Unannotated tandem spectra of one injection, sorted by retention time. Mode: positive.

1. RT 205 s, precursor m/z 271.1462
159.0191:100 215.0832:50 216.0844:11 193.0842:10 95.0524:9 160.0211:9 161.0273:8 134.9288:7 183.1593:7 156.0952:6 249.0519:6 119.0830:6 141.1298:6 243.9025:6

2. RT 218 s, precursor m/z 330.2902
330.2905:100 147.1123:7 183.9683:7 278.9865:7 328.2748:7 121.1005:7 253.9886:6 245.2222:6 163.1431:6 253.1266:6 271.2398:6 293.2053:6 309.0218:6 203.1886:5

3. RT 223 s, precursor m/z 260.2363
260.2360:100 258.2803:17 162.9717:13 133.0901:13 200.9280:12 179.9627:11 198.9299:9 192.0869:8 218.9337:8 226.1623:7 238.8929:7 197.9738:7 224.0332:7 254.9536:7

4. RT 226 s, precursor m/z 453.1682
453.1670:100 303.0224:7 369.8906:7 361.2297:6 406.1976:6 368.8922:5 180.9865:5 437.0849:5 101.0027:5 272.1667:4 359.1258:4 324.8658:4 428.8520:4 359.3069:4

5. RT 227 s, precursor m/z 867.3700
453.1644:100 454.1732:33 455.1631:17 453.1081:8 771.4838:8 619.4213:6 698.6742:6 424.3675:5 653.6850:5 455.2204:5 785.2601:5 606.7415:5 736.2553:5 804.1851:5

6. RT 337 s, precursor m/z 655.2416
655.2415:100 568.2309:25 553.1982:13 539.2260:10 523.1948:9 533.2308:9 551.2244:8 554.2051:8 505.2279:6 226.9501:6 535.2253:6 569.2327:5 595.2130:5 570.2515:5

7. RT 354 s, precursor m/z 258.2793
258.2784:100 256.2992:12 256.2668:12 230.9318:8 254.9520:6 236.9478:6 204.9203:6 234.9556:5 198.8011:5 174.0685:5 187.1351:5 181.9065:5 239.1025:5 193.9760:4

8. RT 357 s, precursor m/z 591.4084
591.4040:100 313.2716:24 263.2377:20 575.5051:13 314.2775:12 337.2732:10 338.2715:9 339.2923:8 382.4274:8 589.3981:8 328.1992:7 538.7793:7 179.1807:6 400.8915:6

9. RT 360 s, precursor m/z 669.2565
669.2564:100 568.2279:18 525.2393:9 509.2380:8 518.1932:8 569.2301:8 577.7823:7 553.2099:7 554.2029:7 595.2071:7 551.2324:7 551.7040:7 270.9858:6 533.2231:6

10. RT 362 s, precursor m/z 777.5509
777.5474:100 497.3060:14 313.2906:9 614.7634:9 707.3704:9 120.9887:8 678.3226:8 147.1145:7 521.3015:7 664.7927:7 311.2542:7 311.1594:6 641.1004:6 704.8372:6

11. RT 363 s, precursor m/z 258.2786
258.2788:100 256.2993:24 256.2672:17 216.9291:13 149.1300:9 252.9487:9 232.9259:9 121.0391:8 210.7879:8 189.1672:8 178.9921:8 256.1979:8 109.0979:8 189.9827:8

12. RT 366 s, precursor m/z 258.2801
258.2787:100 256.2991:17 256.1916:8 234.9534:8 197.9698:7 228.0281:7 193.9425:7 87.8889:7 136.9244:6 180.9439:6 201.1452:6 207.1054:6 175.9509:6 158.9203:5

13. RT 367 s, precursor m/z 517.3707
517.3688:100 515.3184:34 501.2071:10 259.9833:9 380.9425:9 436.8852:9 373.3513:8 415.1637:8 485.2814:8 438.8552:8 337.3745:7 291.0685:7 494.9131:7 453.3534:7

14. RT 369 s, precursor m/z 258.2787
258.2784:100 256.2988:32 185.0710:8 216.9224:7 236.9156:7 241.9601:7 176.1196:7 197.0282:6 197.8364:6 239.1788:6 183.1402:6 219.1004:6 235.9363:6 133.0968:6

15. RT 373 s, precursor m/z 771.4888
771.4846:100 313.2762:12 692.7514:6 186.0851:6 415.2729:6 463.8851:6 238.2255:5 693.3802:5 295.1881:5 263.2442:5 337.2756:5 658.1996:5 541.0273:5 689.3401:5

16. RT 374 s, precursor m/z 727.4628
727.4572:100 494.3152:7 331.1737:7 643.7078:7 141.8846:6 637.7027:6 234.0904:6 274.1303:6 463.2466:6 479.2451:6 570.4669:6 723.5160:6 548.7907:5 227.9465:5

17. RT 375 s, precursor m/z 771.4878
771.4849:100 521.3042:4 643.7082:3 194.1113:3 707.6879:3 461.2955:3 226.9471:3 313.2736:3 672.7769:2 691.1132:2 691.8092:2 388.1786:2 667.2028:2 702.0867:2

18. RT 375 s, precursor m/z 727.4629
727.4592:100 451.7614:5 641.3461:4 568.8237:4 147.0759:4 484.7905:4 591.1736:3 680.8024:3 464.8633:3 157.0813:3 446.1694:3 563.1558:3 616.9513:3 315.1851:3

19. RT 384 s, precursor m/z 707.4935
707.4948:100 610.2960:10 341.8936:9 474.7641:9 231.1102:9 379.2239:9 605.2960:8 704.3831:8 626.7590:8 511.2742:7 537.9908:7 494.3336:7 394.8501:7 635.2783:7

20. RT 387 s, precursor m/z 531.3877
531.3852:100 177.1128:10 416.8445:8 403.2314:8 417.6942:8 201.0408:8 529.3719:8 404.2403:7 340.3680:7 511.2155:7 335.2637:6 466.9384:6 242.9366:6 253.1422:6

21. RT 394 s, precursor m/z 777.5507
777.5454:100 497.3068:19 498.3111:14 523.3239:10 707.4943:9 313.2760:7 521.3074:7 495.2815:6 137.0592:6 240.2511:6 203.0492:5 711.4940:5 775.0799:5 243.0821:4

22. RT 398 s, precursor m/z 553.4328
551.3541:100 553.4305:26 177.1117:13 283.1842:13 133.0868:11 221.1399:11 265.1615:11 287.1400:10 442.8341:8 156.0762:8 372.2312:7 551.2827:7 117.0910:7 362.8284:7

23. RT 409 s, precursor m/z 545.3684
545.3657:100 543.3760:20 487.3548:17 274.1834:11 229.0027:11 507.5052:11 441.2478:10 464.6876:10 543.4890:10 492.5429:9 305.2683:9 384.3689:9 451.7913:9 504.8007:8

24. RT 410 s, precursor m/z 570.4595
567.3502:100 553.4210:91 445.4809:66 271.2650:63 568.3549:63 133.0788:54 239.8384:53 530.2315:53 227.9650:52 382.8373:49 145.0651:46 476.2922:46 312.0275:45 454.8258:45

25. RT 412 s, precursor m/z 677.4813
677.4804:100 305.2551:10 338.2461:9 570.4926:9 541.7655:9 446.1749:8 584.7373:8 586.7653:8 610.2480:8 675.4892:8 571.7816:7 569.4604:7 649.4491:7 277.1747:7

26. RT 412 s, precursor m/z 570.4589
553.4308:100 570.4572:86 567.3494:63 554.4595:60 288.9341:59 311.2549:53 371.2365:47 555.4334:47 428.8285:44 177.1200:43 245.1572:43 263.1353:41 370.8454:41 496.7892:38

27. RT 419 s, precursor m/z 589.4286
589.4289:100 313.2732:19 337.2746:11 575.4985:8 576.5155:4 245.2348:3 263.2339:3 339.2898:3 508.8834:2 155.1444:2 531.3964:2 205.1054:2 263.1418:2 479.1853:2

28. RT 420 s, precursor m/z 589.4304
589.4287:100 313.2729:21 337.2720:20 575.5042:7 226.9495:3 263.1253:3 263.2303:2 576.5073:2 151.1493:2 268.9001:2 123.1170:2 546.8401:2 263.1576:2 496.8063:2

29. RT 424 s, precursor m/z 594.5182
313.2730:100 337.2750:53 575.5003:28 314.2769:23 591.4357:19 339.2940:16 338.2777:14 239.2435:11 576.5022:10 263.2354:9 217.1956:8 311.2561:8 592.4391:8 161.1306:8

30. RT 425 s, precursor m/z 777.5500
777.5479:100 497.3078:11 521.3093:7 522.3128:3 498.3129:3 475.3167:2 314.2750:2 313.2745:2 774.5494:2 609.3082:1 775.5378:1 495.2813:1 615.4948:1 240.2453:1

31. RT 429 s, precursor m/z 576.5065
150.0235:100 470.2007:98 107.0826:96 163.1178:94 386.2683:92 431.2014:92 333.9986:90 122.1014:88 375.2236:86 420.3065:86 262.9093:84 281.1117:82 541.4688:82 446.8350:80

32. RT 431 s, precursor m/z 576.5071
420.8817:100 477.8747:92 569.9169:88 466.8831:85 229.1325:83 534.0975:82 363.7844:75 344.8961:70 547.8552:65 135.1139:58 513.3694:58 258.8924:53

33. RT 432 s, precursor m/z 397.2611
397.2601:100 337.2026:44 320.2005:9 313.2003:9 319.1978:8 158.9955:6 338.2086:6 313.2812:5 394.2527:4 331.2167:4 295.1939:4 156.0305:3 379.2880:3 182.9977:3

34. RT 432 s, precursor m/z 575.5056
575.5044:100 136.1220:87 523.4200:77 555.8922:77 163.1456:73 306.8981:69 452.8370:68 556.7372:65 288.9166:63 440.1658:63 429.8381:61 249.1618:56 319.1375:56 415.4278:56

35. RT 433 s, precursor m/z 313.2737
313.2724:100 311.2545:20 257.2461:19 252.1069:9 311.0682:9 147.0374:9 273.1101:9 214.9142:9 311.2964:9 275.2688:8 284.1293:8 237.1549:8 267.9933:8 190.9329:7

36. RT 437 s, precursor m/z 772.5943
497.3081:100 521.3079:38 313.2743:31 337.2678:24 239.2397:22 498.3080:20 314.2788:20 523.3181:15 137.1317:13 262.2498:13 768.6794:13 375.2204:13 134.1069:12 730.5310:12

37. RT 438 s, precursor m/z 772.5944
497.3062:100 313.2729:54 521.3093:50 337.2762:37 226.9541:21 239.2376:20 499.3570:20 573.4714:20 125.1284:18 355.2255:18 319.1980:16 174.9359:16 758.7282:16 465.8083:15

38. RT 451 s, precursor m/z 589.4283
313.2734:100 589.4243:47 575.5038:43 337.2726:42 263.2373:9 576.5045:8 314.2737:4 257.2466:4 587.2292:4 97.1065:4 573.4895:4 121.0980:3 265.1399:3 337.4072:3

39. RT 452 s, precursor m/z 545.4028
545.3998:100 543.4681:7 500.1911:6 376.8974:6 173.1553:6 427.8217:6 531.4728:6 189.1574:5 149.1345:5 249.1927:5 365.2388:5 287.1393:5 323.2567:5 95.0832:5

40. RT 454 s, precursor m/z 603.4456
603.4434:100 380.2632:4 601.5340:3 494.1608:2 389.2108:2 583.4420:2 537.2107:2 443.0766:2 397.1233:2 547.3841:2 600.5114:2 601.8533:2 361.1731:2 535.0447:2

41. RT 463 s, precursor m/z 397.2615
397.2617:100 319.1926:14 337.2050:11 338.2079:5 320.1958:5 313.2055:4 295.1957:4 339.2263:2 156.0387:2 313.2746:2 293.0594:2 97.0326:2 355.2156:2 269.1680:1

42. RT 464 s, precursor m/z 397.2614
397.2610:100 337.2054:14 319.1940:13 278.1435:5 158.9949:4 355.2145:4 320.1965:4 295.2017:3 313.2730:3 338.2052:3 201.0691:2 105.0042:2 239.2345:2 296.1955:2

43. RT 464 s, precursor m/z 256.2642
256.2625:100 111.0817:9 234.9441:7 161.1434:6 164.1181:6 158.1508:5 232.0670:5 140.9121:5 254.0583:5 231.9245:5 111.1194:4 116.1024:4

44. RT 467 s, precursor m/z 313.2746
313.2738:100 232.0214:7 273.9527:6 257.2515:6 276.2635:6 239.2309:6 283.1437:6 248.9009:5 233.1323:5 197.1541:5 311.3384:5 121.1003:5 291.9590:5 296.2939:5

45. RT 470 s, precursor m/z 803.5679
803.5595:100 521.3096:15 549.3256:11 709.3475:11 365.2513:11 313.2876:10 262.0804:10 523.3667:9 774.0850:9 375.2449:9 705.4462:9 226.9547:9 736.2669:9 340.9600:9

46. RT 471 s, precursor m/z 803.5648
803.5617:100 495.2951:12 549.3319:10 523.3262:9 522.3089:9 721.4459:9 801.5081:8 417.2385:8 231.2095:8 778.3419:8 145.0505:7 524.3206:7 672.2968:7 475.3042:7

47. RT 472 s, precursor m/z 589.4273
313.2729:100 337.2747:80 575.5007:59 263.2342:16 589.4344:12 411.3627:9 576.5128:9 257.2510:8 125.0948:7 119.0893:6 401.3943:6 245.2271:6 235.1697:6 240.2420:6

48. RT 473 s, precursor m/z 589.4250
313.2737:100 575.5035:54 337.2728:54 589.4290:14 314.2690:13 263.2350:11 338.2739:9 161.1304:8 257.2496:7 123.0860:7 125.1303:6 245.2383:6 135.1134:6 163.1426:6

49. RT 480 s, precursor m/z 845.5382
777.5483:100 778.5474:40 779.5540:12 497.3076:10 845.5295:10 259.0761:9 780.5515:9 299.0706:9 799.5237:8 226.9521:8 843.5212:7 801.5500:6 430.9197:6 288.9267:5

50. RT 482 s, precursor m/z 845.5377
777.5466:100 778.5516:41 779.5532:19 497.3034:8 799.5402:7 313.2708:6 751.7311:6 843.5281:6 845.5342:6 275.2617:5 288.9262:5 780.5399:5 738.4590:5 713.0981:5

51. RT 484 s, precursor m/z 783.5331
779.5529:100 780.5560:70 778.5286:18 783.5217:12 335.1511:12 781.5609:12 267.1201:12 339.2971:11 780.4074:11 226.9436:9 500.3423:9 775.5444:9 242.2385:9 273.2113:9

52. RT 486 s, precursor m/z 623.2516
623.2500:100 536.2432:22 491.2063:18 537.2424:9 620.5297:8 563.2181:6 477.2243:6 492.2546:6 602.5231:5 619.5180:5 433.2389:4 607.4374:4 601.5311:4 337.2675:4

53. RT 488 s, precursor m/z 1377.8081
623.2498:100 624.2529:46 625.2551:15 626.2480:7 536.2410:6 491.1967:6 624.4641:5 579.2556:5 778.5623:5 936.0875:5 623.1571:4 613.2989:4 609.3523:4 1149.4891:4

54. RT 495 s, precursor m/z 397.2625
397.2603:100 337.2065:16 319.1919:11 313.2722:3 320.1992:3 295.1911:3 278.1437:3 313.2012:3 338.2084:2 331.2113:2 314.2935:2 355.2146:2 296.1942:1 308.3566:1

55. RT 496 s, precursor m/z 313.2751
313.2727:100 251.1175:14 257.2457:7 252.1185:6 239.2372:5 273.1133:4 159.0176:4 303.1257:4 110.1052:4 222.2251:4 186.9192:4 211.0936:4 243.1097:3 251.2672:3

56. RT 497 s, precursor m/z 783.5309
779.5476:100 780.5527:38 781.5548:14 339.2940:14 340.2827:14 499.3145:13 109.0642:13 476.3288:11 523.3054:11 525.3098:11 319.1926:11 135.1157:10 497.3083:10 780.0482:10

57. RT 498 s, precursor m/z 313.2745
313.2726:100 251.1131:11 311.2590:7 208.1029:6 252.1176:6 257.2463:6 260.1243:5 282.1663:5 253.1197:5 136.1194:5 264.0035:5 201.1788:4 242.1087:4 188.0777:4

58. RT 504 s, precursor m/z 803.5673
803.5627:100 521.3047:7 523.3196:5 226.9518:4 553.2600:3 339.2860:3 801.5445:3 522.3069:3 495.2845:3 720.9753:3 473.3161:3 286.2296:2 801.0600:2 185.0452:2

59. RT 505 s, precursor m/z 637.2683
637.2648:100 491.2072:17 536.2395:12 477.2236:6 492.2102:5 537.2421:5 563.2288:4 362.9223:3 501.2256:3 521.2158:3 520.2381:3 519.2411:2 446.2519:2 430.9078:2

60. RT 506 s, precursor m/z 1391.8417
637.2664:100 638.2693:47 778.5532:11 777.5477:10 1221.1075:8 780.5599:7 344.2235:7 362.9308:7 1327.1382:7 643.0475:7 430.9258:7 565.2318:6 629.5974:6 638.3824:6

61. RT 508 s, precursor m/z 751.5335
313.2727:100 337.2713:61 575.5062:40 239.2340:17 314.2729:16 576.4974:16 737.5466:16 338.2740:15 311.2540:13 481.3293:13 177.1566:11 127.1512:11 165.1445:11 751.5331:11

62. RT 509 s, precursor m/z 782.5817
778.5494:100 779.5522:43 780.5574:16 498.3154:15 522.3069:10 337.2807:9 339.2858:9 524.3214:7 499.3106:6 338.2806:5 497.3107:5 744.6979:4 311.2564:4 763.5660:4

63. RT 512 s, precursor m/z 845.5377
777.5482:100 778.5524:50 779.5552:15 799.5356:10 778.6359:7 497.3080:7 466.5469:6 105.0673:5 325.2210:5 323.2356:4 660.7868:4 807.5912:4 522.3181:4 440.2280:4

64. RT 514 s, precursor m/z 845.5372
777.5475:100 778.5562:51 779.5544:15 226.9470:10 799.5245:10 521.3047:8 497.3051:8 522.3185:7 498.9255:6 780.5590:6 475.3144:6 842.6345:6 766.6586:6 239.2465:6

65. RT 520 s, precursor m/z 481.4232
481.4215:100 479.4095:12 397.2773:9 371.1707:9 203.1829:9 229.1174:7 256.8833:7 397.7585:7 293.0689:7 342.8919:6 337.1958:6 206.1613:6 478.3401:6 366.8847:6

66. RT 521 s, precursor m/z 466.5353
466.5309:100 410.2693:8 281.0410:7 412.2652:7 337.2144:7 116.0701:7 396.7188:6 422.7942:6 410.7754:5 313.1461:5 285.0659:5 411.2676:5 339.2138:5

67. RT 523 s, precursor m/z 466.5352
466.5328:100 410.2713:8 397.2816:8 337.2098:7 198.1360:7 427.0525:7 371.8682:6 439.2512:6 319.1797:6 243.9145:6 410.7663:6 307.1243:6 321.2204:6 411.2835:6

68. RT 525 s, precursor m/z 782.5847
778.5516:100 779.5526:76 499.3169:21 339.2924:19 601.5117:18 498.3010:16 780.5563:13 522.3167:13 337.2755:11 521.2913:11 338.2817:10 311.2505:10 764.5752:10 780.4280:9

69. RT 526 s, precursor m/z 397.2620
397.2601:100 319.1934:17 337.2065:8 295.1909:6 320.1974:6 338.2616:5 338.2049:5 355.2191:5 331.2213:4 313.2791:4 395.2494:4 266.1522:3 316.7418:3 158.9954:3

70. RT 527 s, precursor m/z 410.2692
410.2668:100 337.2048:23 339.2186:18 319.1959:15 390.7907:11 125.1394:10 301.2107:10 140.0698:9 398.7708:9 179.1836:9 219.0127:8 322.2192:8 97.0261:8 241.2426:8

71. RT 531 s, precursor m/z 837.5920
837.5933:100 226.9527:35 430.9088:17 455.2540:12 361.2009:11 569.4651:11 702.8513:10 777.5501:9 296.3008:9 363.9396:9 604.8697:9 634.8854:8 751.6888:8 276.0386:8

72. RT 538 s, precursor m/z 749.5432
749.5378:100 495.2795:10 474.1790:9 226.9503:8 466.5388:8 655.9004:8 158.9629:8 660.8132:8 242.9336:7 245.0259:7 424.9130:7 498.3111:7 539.2751:7 626.2610:7

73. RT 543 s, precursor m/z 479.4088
479.4066:100 439.1382:21 440.1265:15 441.1274:11 477.3908:7 346.1388:6 422.2338:6 229.1503:6 262.9184:5 431.0477:5 172.1132:5 174.0787:5 235.1332:5 287.0891:5

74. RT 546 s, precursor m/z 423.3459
423.3445:100 288.9174:12 283.1537:4 377.2225:3 405.2997:3 226.9532:3 383.7954:3 295.1906:3 376.8979:3 400.2588:3 353.8836:3 172.9487:3 272.9489:3 313.1884:3

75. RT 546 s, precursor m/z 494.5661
494.5630:100 381.2867:12 226.9512:11 395.7323:10 423.3339:9 424.4164:8 139.0048:8 451.0976:8 288.9221:7 424.3475:7 447.2969:7 353.2661:7 176.1831:7 452.1762:6

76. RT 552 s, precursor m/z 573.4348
573.4322:100 569.4512:10 397.2506:10 226.9594:8 351.1859:8 570.5869:8 264.1303:8 382.8917:8 410.7759:8 571.4382:8 301.2205:7 369.0724:7 135.1161:7 265.2733:7

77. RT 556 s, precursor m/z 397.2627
397.2582:100 337.2074:40 319.1933:22 316.7385:13 170.1205:12 226.9603:10 268.3095:10 313.2766:10 141.0705:9 211.2475:9 158.9971:9 338.1978:9 170.9913:9 365.4335:9

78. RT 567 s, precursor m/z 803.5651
803.5673:100 523.3213:14 521.3090:13 801.5023:10 226.9491:8 801.5183:8 265.2442:7 362.8625:6 726.8136:6 418.2968:6 647.0918:6 337.2791:6 709.2357:6 107.0886:5

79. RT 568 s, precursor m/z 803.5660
803.5668:100 523.3212:13 226.9518:13 521.3118:12 525.3109:10 524.3292:9 670.8333:8 800.6812:8 362.9283:8 259.9324:7 760.7695:7 801.5627:7 269.1776:6 761.7855:6

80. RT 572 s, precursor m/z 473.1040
471.1069:100 473.0999:66 172.1153:20 116.0506:14 288.0300:13 471.3237:9 268.0253:7 443.3491:6 173.1242:5 431.1801:5 471.0375:5 471.5733:5 137.1736:5 321.8561:5

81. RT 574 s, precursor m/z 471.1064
471.1047:100 172.1169:25 468.5408:13 116.0525:7 469.3405:3 286.0378:3 397.1584:3 114.0401:3 339.2861:3 173.1169:3 268.0201:3 469.5457:3 288.0312:3 86.0182:3

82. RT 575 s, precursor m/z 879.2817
471.1042:100 473.1038:77 474.1070:32 472.1059:29 378.1979:11 877.5753:11 114.0401:10 315.1008:10 475.1136:10 217.8683:9 172.1170:9 147.1196:9 158.9530:8 697.0920:8

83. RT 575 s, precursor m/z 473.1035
471.1051:100 473.1017:65 172.1158:24 471.3246:10 116.0501:8 173.1188:6 174.1103:3 270.0225:3 57.0730:3 367.1705:3 337.1774:2 266.9518:2 312.0238:2 135.0490:2

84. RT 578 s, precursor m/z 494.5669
494.5676:100 226.9510:7 288.9207:7 492.5465:5 90.9756:4 420.9062:4 294.9381:4 220.9430:4 203.0979:3 242.2766:3 347.1508:3 292.2179:3 489.8219:3 435.2900:3

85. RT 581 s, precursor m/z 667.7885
667.7886:100 226.9527:9 599.4642:8 305.8707:5 666.1211:5 429.2858:5 430.9144:5 175.1415:5 505.3875:4 362.9431:4 439.2398:4 665.7930:4 611.9057:4 358.1918:4

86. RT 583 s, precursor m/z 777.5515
777.5510:100 497.3075:10 521.3122:5 313.2723:4 522.3104:3 239.2354:2 243.0838:2 774.9153:2 775.6729:2 498.3148:2 523.3310:2 496.3058:2 601.5131:2 619.5363:2

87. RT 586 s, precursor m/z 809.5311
807.5247:100 719.4324:36 806.5114:30 495.2884:29 720.4341:28 705.4213:27 809.5284:22 609.3628:17 637.3896:16 805.5458:16 301.0847:15 790.5120:15 226.9541:14 567.3121:12

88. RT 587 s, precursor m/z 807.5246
807.5177:100 804.5646:51 705.4228:44 803.5630:43 805.5145:34 612.4635:25 495.2884:20 789.4959:16 525.3078:16 567.3179:16 706.4219:15 521.3115:15 787.4973:14 719.4293:14

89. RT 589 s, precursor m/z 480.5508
480.5492:100 478.3549:6 455.0077:6 137.1386:5 435.2893:5 176.9607:5 220.2008:5 419.2209:5 461.8087:4 475.3191:4 206.0725:4 285.1465:4 439.1367:4 439.1764:4

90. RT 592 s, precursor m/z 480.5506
480.5511:100 244.1074:8 303.2096:7 415.2854:7 366.9033:7 356.8363:6 203.0947:6 253.1580:6 369.2249:6 158.9577:6 185.0089:5 246.8860:5 414.3490:5 440.1278:5

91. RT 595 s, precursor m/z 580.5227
580.5173:100 578.5010:31 310.2816:16 184.8866:13 266.2793:13 252.8766:11 152.0855:10 465.7742:10 577.3580:10 564.5303:9 368.9120:9 489.7294:9 226.9655:9 330.2855:9

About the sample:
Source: Cyanobacteria
MS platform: maXis
Preparation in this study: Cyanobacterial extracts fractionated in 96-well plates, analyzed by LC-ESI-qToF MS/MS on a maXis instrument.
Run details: method: LC-ESI-qToF MS/MS, maXis
Data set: Cyanobacteria
MassIVE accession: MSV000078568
